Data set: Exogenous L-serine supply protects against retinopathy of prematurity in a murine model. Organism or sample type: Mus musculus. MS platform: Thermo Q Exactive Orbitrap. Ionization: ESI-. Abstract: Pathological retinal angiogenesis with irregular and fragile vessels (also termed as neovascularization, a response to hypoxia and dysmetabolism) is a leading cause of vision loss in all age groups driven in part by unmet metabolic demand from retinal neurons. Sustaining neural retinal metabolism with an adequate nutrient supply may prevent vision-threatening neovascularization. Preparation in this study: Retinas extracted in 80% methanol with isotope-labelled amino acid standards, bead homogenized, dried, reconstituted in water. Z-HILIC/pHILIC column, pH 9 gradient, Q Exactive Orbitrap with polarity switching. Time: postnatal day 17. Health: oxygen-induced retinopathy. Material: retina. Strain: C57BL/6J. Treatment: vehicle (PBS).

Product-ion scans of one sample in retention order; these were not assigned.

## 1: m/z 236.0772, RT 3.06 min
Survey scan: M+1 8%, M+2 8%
[63.961,1000]
[79.956,36]
[116.053,282]
[188.110,250]

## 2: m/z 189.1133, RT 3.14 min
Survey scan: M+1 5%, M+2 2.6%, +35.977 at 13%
[63.000,31]
[65.013,33]
[69.903,45]
[106.040,36]
[127.131,64]
[147.066,41]
[161.119,43]
[162.066,38]
[171.122,31]
[189.114,1000]

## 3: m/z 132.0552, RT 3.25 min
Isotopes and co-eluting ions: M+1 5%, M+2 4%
[61.917,164]
[65.013,266]
[67.029,776]
[69.904,190]
[91.029,852]
[105.044,240]
[132.055,1000]

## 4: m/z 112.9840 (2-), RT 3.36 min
[68.994,1000]

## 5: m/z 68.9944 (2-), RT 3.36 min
[60.534,8]
[61.251,11]
[62.125,8]
[68.994,1000]
[78.370,16]
[83.400,9]
[84.558,11]
[88.475,9]

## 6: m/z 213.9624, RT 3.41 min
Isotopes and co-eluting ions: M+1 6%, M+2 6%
[57.974,213]
[134.006,521]
[150.001,64]
[213.963,1000]

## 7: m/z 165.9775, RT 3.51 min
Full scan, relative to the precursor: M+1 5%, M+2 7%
[57.974,253]
[63.943,9]
[102.033,15]
[134.006,205]
[165.978,1000]

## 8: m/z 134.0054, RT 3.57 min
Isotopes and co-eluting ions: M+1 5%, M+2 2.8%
[57.974,516]
[134.006,1000]

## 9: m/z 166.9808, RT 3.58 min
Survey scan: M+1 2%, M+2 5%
[57.974,135]
[58.974,11]
[58.978,21]
[69.878,9]
[69.905,11]
[103.037,14]
[134.006,20]
[135.009,180]
[138.951,7]
[166.981,1000]

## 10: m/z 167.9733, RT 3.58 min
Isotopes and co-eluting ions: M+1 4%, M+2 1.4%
[57.974,87]
[59.970,89]
[65.939,9]
[69.903,7]
[93.933,7]
[102.034,16]
[134.006,98]
[136.001,88]
[136.012,11]
[167.973,1000]

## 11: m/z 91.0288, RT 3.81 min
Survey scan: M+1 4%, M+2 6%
[50.002,422]
[57.067,99]
[69.903,106]
[91.029,1000]

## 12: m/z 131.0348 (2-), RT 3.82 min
[60.857,104]
[61.649,115]
[65.013,441]
[78.370,113]
[82.982,78]
[84.559,111]
[89.013,610]
[90.008,138]
[100.664,96]
[131.035,1000]

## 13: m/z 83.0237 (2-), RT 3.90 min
[60.467,40]
[61.648,46]
[63.000,40]
[65.862,41]
[78.370,44]
[83.024,1000]
[84.558,59]
[86.850,45]
[87.299,48]
[88.475,43]

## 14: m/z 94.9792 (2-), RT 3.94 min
[76.969,930]
[94.979,1000]

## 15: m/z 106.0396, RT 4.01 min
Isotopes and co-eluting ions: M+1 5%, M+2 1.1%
[63.002,13]
[64.018,228]
[65.013,248]
[69.878,17]
[69.904,17]
[79.029,15]
[82.984,17]
[87.974,14]
[102.907,13]
[106.040,1000]

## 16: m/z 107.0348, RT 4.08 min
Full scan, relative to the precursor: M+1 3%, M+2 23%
[65.013,1000]
[66.008,93]
[107.035,695]

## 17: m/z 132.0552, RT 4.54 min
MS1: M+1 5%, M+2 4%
[61.915,123]
[65.013,258]
[67.029,725]
[69.021,130]
[81.045,240]
[91.029,666]
[105.044,263]
[132.055,1000]

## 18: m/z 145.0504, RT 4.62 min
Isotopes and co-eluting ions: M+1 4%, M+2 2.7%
[61.914,127]
[66.088,133]
[69.905,244]
[77.013,124]
[105.873,131]
[118.040,1000]
[134.014,199]
[145.050,414]

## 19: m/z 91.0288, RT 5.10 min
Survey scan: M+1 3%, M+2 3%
[50.002,549]
[69.878,90]
[69.905,88]
[69.909,79]
[91.029,1000]

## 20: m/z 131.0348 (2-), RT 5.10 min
[62.129,91]
[63.832,96]
[64.256,118]
[65.013,256]
[66.730,90]
[78.373,107]
[89.013,576]
[90.009,130]
[100.664,94]
[131.035,1000]

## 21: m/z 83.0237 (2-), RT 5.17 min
[60.532,43]
[61.120,50]
[61.648,54]
[62.129,52]
[62.184,46]
[69.905,55]
[78.371,72]
[83.024,1000]
[84.562,67]
[88.474,53]

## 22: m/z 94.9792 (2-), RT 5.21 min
[76.969,895]
[94.979,1000]

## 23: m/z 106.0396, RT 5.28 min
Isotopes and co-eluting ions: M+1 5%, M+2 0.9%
[64.018,188]
[65.013,216]
[69.881,9]
[79.029,11]
[106.040,1000]

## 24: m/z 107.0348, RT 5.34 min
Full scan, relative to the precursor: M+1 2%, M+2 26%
[65.013,1000]
[66.008,113]
[107.035,746]

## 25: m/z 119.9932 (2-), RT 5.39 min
[59.073,37]
[63.001,42]
[63.961,96]
[64.828,33]
[65.013,37]
[69.904,42]
[76.951,196]
[78.372,35]
[84.566,39]
[119.993,1000]

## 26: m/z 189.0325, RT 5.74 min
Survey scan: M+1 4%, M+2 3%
[65.013,49]
[70.028,62]
[74.023,507]
[96.032,112]
[99.055,125]
[111.055,241]
[143.045,748]
[147.066,63]
[155.045,1000]
[189.033,162]

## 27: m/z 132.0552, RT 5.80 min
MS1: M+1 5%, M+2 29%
[60.988,166]
[65.013,232]
[67.029,1000]
[85.972,177]
[91.029,816]
[105.044,389]
[130.084,189]
[132.055,900]

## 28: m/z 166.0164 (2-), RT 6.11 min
[78.369,17]
[79.956,464]
[80.964,42]
[84.569,18]
[100.039,16]
[102.055,20]
[106.979,98]
[124.006,39]
[166.017,1000]

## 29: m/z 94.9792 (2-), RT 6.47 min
[76.969,870]
[94.979,1000]

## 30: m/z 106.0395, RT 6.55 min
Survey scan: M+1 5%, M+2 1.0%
[52.954,10]
[62.009,12]
[64.018,204]
[65.013,220]
[69.903,15]
[106.040,1000]

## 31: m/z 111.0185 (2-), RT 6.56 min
[60.339,119]
[61.384,162]
[62.590,178]
[78.371,203]
[84.570,168]
[88.476,120]
[88.890,132]
[100.662,134]
[111.018,1000]
[115.559,128]

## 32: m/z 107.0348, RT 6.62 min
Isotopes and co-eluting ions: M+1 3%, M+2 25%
[65.013,1000]
[66.008,113]
[107.035,722]

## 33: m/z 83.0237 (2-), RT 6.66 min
[61.119,62]
[62.009,75]
[62.133,98]
[62.320,61]
[62.862,79]
[69.906,80]
[78.372,108]
[83.024,1000]
[84.570,92]
[88.474,91]

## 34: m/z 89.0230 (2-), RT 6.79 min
[60.467,42]
[61.781,32]
[62.133,37]
[66.211,32]
[71.012,54]
[78.372,41]
[84.567,36]
[87.075,35]
[89.023,1000]
[100.662,32]

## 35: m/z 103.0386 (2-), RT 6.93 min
[59.013,1000]
[59.323,120]
[61.252,103]
[62.132,220]
[63.833,120]
[69.878,142]
[69.902,120]
[78.371,208]
[84.568,169]
[88.472,175]

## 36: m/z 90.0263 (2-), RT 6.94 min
[51.830,64]
[58.948,66]
[62.013,66]
[64.114,76]
[69.905,99]
[72.016,78]
[77.272,76]
[78.370,118]
[88.472,75]
[90.026,1000]

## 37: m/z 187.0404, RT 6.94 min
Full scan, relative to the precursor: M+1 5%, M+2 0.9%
[69.880,12]
[69.904,11]
[71.012,23]
[115.019,372]
[160.051,19]
[187.041,1000]

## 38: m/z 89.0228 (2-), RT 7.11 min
[61.982,14]
[62.132,14]
[62.590,19]
[69.906,12]
[71.013,43]
[78.371,24]
[84.567,12]
[87.007,30]
[89.023,1000]
[96.481,14]

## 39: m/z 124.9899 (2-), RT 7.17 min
[62.454,42]
[62.740,41]
[64.779,37]
[69.879,46]
[78.372,44]
[79.956,1000]
[84.570,47]
[94.980,428]
[106.980,115]
[124.990,907]

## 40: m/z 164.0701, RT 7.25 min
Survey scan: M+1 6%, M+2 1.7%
[72.008,345]
[147.044,1000]
[164.070,746]

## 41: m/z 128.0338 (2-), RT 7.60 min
[58.330,65]
[61.252,130]
[61.649,94]
[62.724,65]
[63.553,73]
[66.881,82]
[78.372,103]
[87.299,66]
[88.472,78]
[128.034,1000]

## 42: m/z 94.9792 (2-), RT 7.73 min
[76.969,856]
[78.371,31]
[94.979,1000]

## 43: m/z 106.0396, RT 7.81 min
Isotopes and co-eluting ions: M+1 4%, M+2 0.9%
[62.014,37]
[63.000,43]
[64.018,215]
[65.013,189]
[69.905,35]
[88.889,28]
[106.040,1000]

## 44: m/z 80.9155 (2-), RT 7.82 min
[63.277,8]
[64.542,8]
[64.971,9]
[65.013,8]
[65.839,8]
[78.371,10]
[80.916,1000]
[84.520,8]
[84.572,12]
[88.472,9]

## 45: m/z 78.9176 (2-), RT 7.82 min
[60.729,6]
[62.134,8]
[62.589,11]
[64.115,9]
[65.695,7]
[69.906,8]
[78.918,1000]
[84.570,8]
[88.472,7]
[96.976,9]

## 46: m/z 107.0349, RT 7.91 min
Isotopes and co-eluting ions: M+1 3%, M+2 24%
[61.915,40]
[65.013,1000]
[66.008,135]
[107.035,653]

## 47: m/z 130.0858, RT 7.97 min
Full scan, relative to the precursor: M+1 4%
[69.908,44]
[78.944,36]
[107.970,45]
[130.086,1000]

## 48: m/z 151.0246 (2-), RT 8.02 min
[61.250,13]
[61.253,12]
[62.136,10]
[65.997,13]
[78.371,10]
[88.475,11]
[108.019,307]
[126.030,41]
[151.025,1000]

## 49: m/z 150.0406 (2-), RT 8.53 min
[66.008,229]
[107.035,77]
[108.019,48]
[126.030,205]
[133.014,1000]
[150.041,667]

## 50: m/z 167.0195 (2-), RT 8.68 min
[61.516,24]
[69.008,47]
[69.904,21]
[84.577,21]
[88.473,18]
[96.019,54]
[124.014,338]
[142.024,29]
[148.972,19]
[167.020,1000]

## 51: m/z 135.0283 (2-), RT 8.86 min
[59.012,57]
[61.648,51]
[62.138,38]
[71.013,42]
[72.992,104]
[75.007,1000]
[78.339,38]
[78.370,46]
[84.579,44]
[135.029,303]

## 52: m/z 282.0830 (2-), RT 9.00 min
[66.009,37]
[108.019,54]
[126.030,120]
[133.014,219]
[150.041,1000]
[282.083,620]

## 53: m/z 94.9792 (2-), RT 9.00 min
[76.969,935]
[78.373,29]
[94.979,1000]

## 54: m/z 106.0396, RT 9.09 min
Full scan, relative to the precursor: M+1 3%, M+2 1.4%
[64.018,204]
[65.013,222]
[69.905,82]
[87.073,72]
[106.040,1000]

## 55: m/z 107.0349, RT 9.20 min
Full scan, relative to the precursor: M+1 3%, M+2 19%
[62.017,102]
[65.013,1000]
[66.008,104]
[69.906,165]
[107.035,873]

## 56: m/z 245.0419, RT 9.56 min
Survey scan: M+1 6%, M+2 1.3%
[78.958,765]
[96.968,57]
[152.995,420]
[171.005,173]
[245.042,1000]

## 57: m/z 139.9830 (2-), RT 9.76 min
[76.021,68]
[84.580,32]
[95.933,1000]
[96.941,40]
[139.983,617]

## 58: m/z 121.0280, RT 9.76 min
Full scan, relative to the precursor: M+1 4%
[60.598,315]
[61.649,327]
[62.018,325]
[62.139,360]
[69.906,433]
[78.372,448]
[84.578,400]
[88.475,577]
[100.664,472]
[121.029,1000]

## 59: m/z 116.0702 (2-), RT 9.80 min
[62.139,147]
[64.115,123]
[65.840,111]
[69.905,118]
[78.370,196]
[79.904,110]
[84.578,110]
[86.409,110]
[116.070,1000]
[134.021,118]

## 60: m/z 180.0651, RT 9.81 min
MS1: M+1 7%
[68.947,22]
[69.880,21]
[69.906,26]
[72.008,186]
[74.023,20]
[93.033,157]
[110.011,20]
[119.049,215]
[163.039,529]
[180.065,1000]

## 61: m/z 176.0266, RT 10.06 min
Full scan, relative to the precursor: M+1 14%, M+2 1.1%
[59.012,125]
[69.906,45]
[71.013,199]
[72.016,212]
[87.007,396]
[88.011,456]
[115.002,517]
[116.006,1000]
[134.019,44]
[176.027,666]

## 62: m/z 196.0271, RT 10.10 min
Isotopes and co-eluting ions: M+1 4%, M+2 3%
[79.956,1000]
[80.964,32]
[106.979,46]
[108.995,166]
[124.006,890]
[152.037,248]
[196.027,856]

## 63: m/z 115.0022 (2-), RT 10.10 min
[59.013,116]
[61.915,111]
[62.019,78]
[63.413,83]
[63.416,91]
[69.906,114]
[78.372,117]
[84.582,101]
[87.008,1000]
[88.473,88]

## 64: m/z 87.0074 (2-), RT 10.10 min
[61.120,239]
[61.515,227]
[62.320,233]
[62.863,240]
[65.112,239]
[66.581,267]
[69.907,360]
[78.373,380]
[87.008,1000]
[89.817,226]

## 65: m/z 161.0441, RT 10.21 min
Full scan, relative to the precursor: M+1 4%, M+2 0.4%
[57.033,1000]
[59.013,200]
[61.916,76]
[69.880,74]
[93.929,54]
[99.044,874]
[101.023,424]
[109.984,62]
[134.022,95]
[161.044,363]

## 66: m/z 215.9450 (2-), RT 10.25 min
[57.974,315]
[79.956,36]
[80.964,476]
[133.990,1000]
[165.962,328]
[215.945,192]

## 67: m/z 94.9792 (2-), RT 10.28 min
[76.969,894]
[94.979,1000]

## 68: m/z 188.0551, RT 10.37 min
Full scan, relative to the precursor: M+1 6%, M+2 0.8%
[58.029,77]
[59.013,466]
[100.075,234]
[102.055,749]
[126.055,65]
[128.034,1000]
[144.065,571]
[146.045,106]
[170.044,357]
[188.055,548]

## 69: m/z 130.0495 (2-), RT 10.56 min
[58.029,949]
[60.856,105]
[60.859,99]
[61.648,171]
[65.114,102]
[66.432,96]
[78.371,123]
[84.583,153]
[88.039,1000]
[88.475,135]

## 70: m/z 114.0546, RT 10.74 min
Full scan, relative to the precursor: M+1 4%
[60.989,62]
[61.914,56]
[61.981,51]
[69.906,59]
[71.013,78]
[114.055,1000]

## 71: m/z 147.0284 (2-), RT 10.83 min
[57.033,318]
[62.142,234]
[69.904,230]
[78.370,293]
[85.028,352]
[88.473,250]
[101.023,244]
[103.039,252]
[129.018,1000]
[134.017,236]

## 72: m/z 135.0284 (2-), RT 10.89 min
[61.121,80]
[61.648,79]
[62.142,93]
[72.992,169]
[75.007,1000]
[78.371,117]
[83.821,78]
[84.582,125]
[100.663,88]
[135.029,328]

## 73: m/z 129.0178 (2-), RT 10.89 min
[58.329,596]
[60.148,533]
[64.113,592]
[66.881,577]
[78.371,761]
[84.583,900]
[85.028,1000]
[88.476,571]
[129.018,532]
[139.464,527]

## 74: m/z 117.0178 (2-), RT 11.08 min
[62.727,61]
[65.403,46]
[73.028,1000]
[78.371,58]
[82.569,50]
[84.581,46]
[88.474,42]
[99.008,85]
[99.925,46]
[117.018,100]

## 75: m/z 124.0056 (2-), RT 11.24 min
[79.956,1000]
[124.006,664]

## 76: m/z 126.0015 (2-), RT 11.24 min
[78.371,30]
[81.952,1000]
[81.960,133]
[84.582,33]
[126.002,750]

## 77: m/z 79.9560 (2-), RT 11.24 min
[62.144,25]
[63.276,22]
[65.483,21]
[65.841,22]
[69.906,24]
[78.370,26]
[78.374,19]
[79.956,1000]
[84.582,34]
[88.474,36]

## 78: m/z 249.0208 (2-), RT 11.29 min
[79.956,310]
[124.006,1000]
[215.536,33]

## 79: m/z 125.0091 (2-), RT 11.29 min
[79.956,1000]
[80.955,332]
[125.010,614]

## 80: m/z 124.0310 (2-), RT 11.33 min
[79.956,1000]

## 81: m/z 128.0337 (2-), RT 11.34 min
[60.468,97]
[63.553,64]
[69.034,58]
[69.905,67]
[78.372,82]
[83.957,76]
[84.580,72]
[84.586,58]
[88.476,60]
[128.034,1000]

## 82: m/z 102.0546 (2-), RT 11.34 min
[59.956,119]
[60.468,138]
[63.554,133]
[69.902,154]
[78.369,182]
[84.585,121]
[87.297,117]
[88.472,143]
[91.720,117]
[102.055,1000]

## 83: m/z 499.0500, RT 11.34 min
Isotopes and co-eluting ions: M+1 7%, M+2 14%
[79.956,300]
[87.973,31]
[124.006,1000]
[134.017,33]
[210.208,370]
[249.021,584]
[353.892,33]
[374.033,50]

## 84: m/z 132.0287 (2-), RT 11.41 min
[60.727,45]
[62.143,60]
[63.693,46]
[67.638,48]
[71.013,205]
[74.194,43]
[78.371,61]
[88.039,1000]
[115.002,219]
[132.029,332]

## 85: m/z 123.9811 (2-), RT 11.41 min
[79.956,1000]

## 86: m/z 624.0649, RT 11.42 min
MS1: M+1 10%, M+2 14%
[64.969,47]
[69.906,61]
[72.894,46]
[79.956,238]
[124.006,1000]
[134.021,51]
[249.021,573]
[374.035,312]
[499.051,255]
[574.359,54]

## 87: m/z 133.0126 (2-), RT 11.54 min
[61.384,36]
[69.906,35]
[71.013,758]
[72.987,31]
[72.992,216]
[88.474,33]
[89.023,68]
[115.002,1000]
[133.013,267]

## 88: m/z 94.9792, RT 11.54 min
[76.969,954]
[94.979,1000]

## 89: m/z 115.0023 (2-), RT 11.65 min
[62.024,306]
[62.184,269]
[69.908,341]
[71.013,1000]
[74.018,231]
[78.376,418]
[84.585,348]
[88.475,453]
[89.120,291]
[134.028,441]

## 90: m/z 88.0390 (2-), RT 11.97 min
[59.955,30]
[62.145,41]
[62.590,57]
[62.999,34]
[64.113,36]
[68.721,29]
[78.374,64]
[84.583,32]
[88.039,1000]
[100.666,32]

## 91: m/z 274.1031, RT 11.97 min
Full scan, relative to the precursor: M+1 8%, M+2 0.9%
[84.044,75]
[127.050,181]
[128.034,1000]
[145.061,967]
[194.093,89]
[212.103,108]
[212.760,187]
[238.082,291]
[256.093,372]
[274.104,378]

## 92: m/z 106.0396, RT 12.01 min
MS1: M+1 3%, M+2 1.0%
[60.987,78]
[64.018,184]
[65.013,166]
[69.905,116]
[106.040,1000]

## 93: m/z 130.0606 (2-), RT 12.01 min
[53.514,225]
[58.946,252]
[78.371,294]
[78.376,302]
[82.158,242]
[83.715,236]
[84.586,337]
[88.039,1000]
[88.474,324]
[88.889,279]

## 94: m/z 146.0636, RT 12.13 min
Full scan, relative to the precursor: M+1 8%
[50.920,427]
[60.989,570]
[69.907,494]
[91.120,411]
[98.051,449]
[100.051,413]
[102.054,915]
[128.053,1000]
[134.020,613]
[146.064,539]

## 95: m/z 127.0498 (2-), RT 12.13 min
[59.700,111]
[67.029,110]
[69.907,130]
[78.371,124]
[78.375,114]
[82.029,153]
[88.475,101]
[100.666,119]
[109.040,118]
[127.050,1000]

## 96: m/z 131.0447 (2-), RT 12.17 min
[54.052,276]
[61.249,270]
[62.145,335]
[67.804,261]
[70.029,629]
[78.370,377]
[84.585,287]
[113.034,525]
[114.018,1000]
[134.024,287]

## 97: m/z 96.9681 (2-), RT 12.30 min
[78.958,1000]
[96.968,97]

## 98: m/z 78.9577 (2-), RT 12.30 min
[59.322,9]
[60.469,8]
[62.185,7]
[62.963,11]
[64.540,7]
[66.650,7]
[78.958,1000]
[84.587,11]
[88.474,7]
[97.522,7]

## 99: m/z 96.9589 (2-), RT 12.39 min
[78.958,1000]
[96.959,172]

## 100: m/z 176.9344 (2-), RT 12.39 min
[78.958,1000]
[158.924,220]
[176.935,236]
